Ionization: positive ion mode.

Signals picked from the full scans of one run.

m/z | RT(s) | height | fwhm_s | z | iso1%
158.000 | 345 | 2.7e1 | 4 | - | -
1125.944 | 346 | 1.7e1 | 4 | - | -
113.965 | 348 | 4.4e1 | 2 | - | -
330.073 | 348 | 4.1e1 | 5 | - | -
186.951 | 349 | 3.1e1 | 6 | - | -
1209.498 | 350 | 8.2e1 | 7 | - | -
559.151 | 350 | 4.3e1 | 4 | - | -
719.211 | 351 | 5.4e1 | 2 | - | -
759.197 | 351 | 4.1e1 | 4 | - | -
219.099 | 351 | 5.8e1 | 4 | - | -
141.958 | 352 | 3.6e1 | 18 | - | -
113.964 | 353 | 5.5e1 | 19 | - | -
925.464 | 353 | 1.8e1 | 4 | - | -
110.017 | 353 | 1.6e1 | 17 | - | -
1123.197 | 354 | 6.4e1 | 4 | - | -
157.999 | 354 | 2.0e1 | 5 | - | -
775.197 | 354 | 5.4e1 | 4 | - | -
112.018 | 354 | 1.8e1 | 4 | - | -
831.212 | 355 | 5.5e1 | 5 | 1 | 41
329.984 | 355 | 6.5e1 | 3 | - | -
139.037 | 356 | 7.0e1 | 3 | - | -
237.954 | 356 | 5.7e1 | 4 | - | -
121.030 | 356 | 3.2e1 | 4 | - | -
771.204 | 356 | 2.2e1 | 3 | - | -
527.151 | 356 | 4.9e1 | 4 | - | -
1027.311 | 356 | 3.0e1 | 4 | - | -
340.122 | 356 | 2.9e1 | 4 | - | -
689.196 | 357 | 5.3e1 | 6 | - | -
111.984 | 357 | 2.2e1 | 15 | - | -
341.135 | 358 | 4.4e1 | 5 | - | -
1469.670 | 358 | 4.6e1 | 3 | - | -
158.003 | 358 | 3.2e1 | 4 | - | -
493.135 | 358 | 1.8e1 | 5 | - | -
687.182 | 360 | 6.1e1 | 4 | - | -
1462.257 | 360 | 4.3e1 | 4 | - | -
154.992 | 361 | 1.6e1 | 4 | - | -
130.965 | 363 | 5.1e1 | 18 | - | -
128.950 | 363 | 5.1e1 | 26 | - | -
157.998 | 363 | 2.8e1 | 4 | - | -
631.164 | 363 | 5.2e1 | 3 | - | -
